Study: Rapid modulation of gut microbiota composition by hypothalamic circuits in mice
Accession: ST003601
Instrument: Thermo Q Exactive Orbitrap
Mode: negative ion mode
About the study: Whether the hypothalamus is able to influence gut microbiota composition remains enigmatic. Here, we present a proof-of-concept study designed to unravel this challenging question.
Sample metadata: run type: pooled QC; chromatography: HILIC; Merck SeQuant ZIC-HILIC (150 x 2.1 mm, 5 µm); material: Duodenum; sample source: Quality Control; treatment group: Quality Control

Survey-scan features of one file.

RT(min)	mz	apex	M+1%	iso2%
3.52	71.014	1.6e5	-	-
3.52	113.026	1.3e5	-	-
3.52	182.023	1.1e5	-	-
3.52	276.989	8.3e4	-	-
3.52	263.038	8.1e4	-	-
3.52	182.923	7.8e4	-	-
3.52	74.025	5.8e4	-	-
3.52	178.027	4.8e4	-	-
3.52	228.900	3.8e4	-	-
3.52	313.098	3.0e4	-	-
3.52	138.057	2.8e4	-	-
3.52	127.053	2.3e4	-	-
3.57	498.305	6.0e5	-	-
3.57	91.001	4.8e5	-	-
3.57	229.006	1.8e5	-	-
3.57	247.063	1.0e5	-	-
3.57	112.991	6.4e4	-	-
3.57	85.030	4.2e4	-	-
3.57	167.003	2.9e4	-	-
3.63	182.998	2.8e5	-	-
3.63	414.065	1.9e5	-	-
3.63	61.989	1.7e5	-	-
3.63	850.369	1.2e5	35	-
3.63	187.043	8.1e4	-	-
3.63	236.005	7.5e4	-	-
3.63	286.041	7.5e4	-	-
3.63	182.975	6.7e4	-	-
3.63	152.000	5.3e4	-	-
3.63	163.909	4.1e4	-	-
3.63	141.032	3.9e4	-	-
3.63	327.233	3.8e4	-	-
3.63	133.997	3.2e4	-	-
3.63	161.027	3.1e4	-	-
3.63	115.016	2.8e4	-	-
3.68	134.866	7.0e5	-	-
3.68	699.499	4.2e5	44	13
3.68	136.864	3.5e5	-	-
3.68	182.983	3.4e5	-	-
3.68	148.025	2.8e5	-	-
3.68	330.024	2.5e5	-	-
3.68	192.034	1.6e5	-	-
3.68	280.078	1.4e5	-	-
3.68	296.081	1.3e5	-	-
3.68	268.031	1.1e5	-	-
3.68	333.028	1.1e5	-	-
3.68	155.875	1.0e5	-	-
3.68	138.861	6.4e4	-	-
3.68	157.873	5.5e4	-	-
3.68	762.495	5.4e4	-	-
3.68	734.463	4.9e4	-	-
3.68	485.165	4.2e4	-	-
3.68	232.046	3.8e4	-	-
3.68	134.037	3.1e4	-	-
3.68	68.014	2.0e4	-	-
3.68	120.022	1.8e4	-	-
3.74	232.065	6.5e5	-	-
3.74	150.036	6.5e5	-	-
3.74	131.047	6.1e5	-	-
3.74	671.466	5.1e5	41	9
3.74	378.159	2.2e5	-	-
3.74	88.041	1.7e5	-	-
3.74	217.083	1.2e5	-	-
3.74	367.093	1.1e5	-	-
3.74	717.473	6.8e4	-	-
3.74	492.226	6.6e4	-	-
3.74	89.028	6.1e4	-	-
3.74	181.996	5.8e4	-	-
3.74	334.032	5.4e4	-	-
3.74	177.041	4.8e4	-	-
3.74	90.992	4.4e4	-	-
3.74	398.131	4.3e4	-	-
3.74	211.036	3.0e4	-	-
3.74	666.163	2.6e4	-	-
3.79	304.097	2.0e5	-	-
3.79	228.985	1.9e5	-	-
3.79	393.065	9.1e4	-	-
3.79	335.135	7.0e4	-	-
3.79	176.003	6.2e4	-	-
3.79	146.037	3.3e4	-	-
3.79	194.104	3.3e4	-	-
3.79	158.992	2.9e4	-	-
3.79	187.073	2.7e4	-	-
3.85	142.052	1.9e5	-	-
3.85	136.053	5.6e4	-	-
3.85	91.015	3.6e4	-	-
3.85	166.052	3.5e4	-	-
3.85	192.068	3.3e4	-	-
3.85	186.042	2.7e4	-	-
3.90	501.287	5.6e5	20	-
3.90	499.308	3.2e5	-	-
3.90	498.339	1.8e5	-	-
3.90	397.096	1.6e5	-	-
3.90	306.102	8.7e4	-	-
3.90	114.991	5.9e4	-	-
3.90	231.045	5.5e4	-	-
3.90	70.948	2.9e4	-	-
3.95	258.991	3.2e5	-	-
3.95	194.998	2.0e5	-	-
3.95	499.331	1.2e5	-	-
3.95	80.966	7.2e4	-	-
